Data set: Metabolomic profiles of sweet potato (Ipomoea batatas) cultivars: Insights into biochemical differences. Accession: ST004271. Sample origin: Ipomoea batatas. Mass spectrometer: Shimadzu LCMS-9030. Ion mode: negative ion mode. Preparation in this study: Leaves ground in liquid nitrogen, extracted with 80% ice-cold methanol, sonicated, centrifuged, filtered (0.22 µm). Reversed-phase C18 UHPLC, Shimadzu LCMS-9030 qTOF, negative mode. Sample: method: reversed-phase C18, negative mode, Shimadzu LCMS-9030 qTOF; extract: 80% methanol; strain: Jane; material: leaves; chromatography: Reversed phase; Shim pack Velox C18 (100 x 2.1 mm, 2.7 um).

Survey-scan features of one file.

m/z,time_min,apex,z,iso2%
971.4883,4.97,2.8e3,1,24
509.2377,4.97,2.4e3,-,-
521.2170,4.97,9.5e2,-,-
543.1991,4.98,1.2e3,-,-
463.2558,4.98,2.2e3,1,-
993.4701,4.98,2.2e3,1,-
563.2782,4.98,1.7e3,-,-
583.2171,4.99,3.5e3,1,-
554.2310,4.99,1.7e3,-,-
621.2152,4.99,2.2e3,1,-
488.4074,5.00,1.5e3,-,-
453.2258,5.00,1.2e3,-,-
567.2223,5.00,1.0e3,-,-
441.2500,5.00,1.7e3,-,-
309.2072,5.01,9.6e2,-,-
515.2652,5.02,9.7e2,-,-
727.2414,5.03,2.6e3,1,-
515.2490,5.03,1.3e3,-,-
341.2337,5.04,1.1e3,-,-
571.3129,5.05,9.8e2,-,-
437.2141,5.06,1.2e3,-,-
435.2163,5.06,2.9e3,-,-
646.2599,5.09,9.8e2,-,-
573.3286,5.10,1.6e3,-,-
559.2568,5.11,1.3e3,-,-
563.2770,5.13,3.3e3,-,-
604.2854,5.14,1.9e3,-,-
661.2757,5.14,1.4e3,-,-
665.2826,5.14,1.3e3,1,-
459.2036,5.15,1.0e3,-,-
515.2627,5.15,1.1e3,-,-
564.2812,5.15,1.0e3,-,-
523.2914,5.17,3.1e3,-,-
449.1743,5.17,1.1e3,-,-
737.3617,5.17,1.2e3,-,-
477.2229,5.18,1.1e3,-,-
522.2803,5.22,2.0e3,-,-
905.4523,5.23,1.0e3,-,-
559.2694,5.23,1.0e3,-,-
593.1313,5.23,3.4e3,1,-
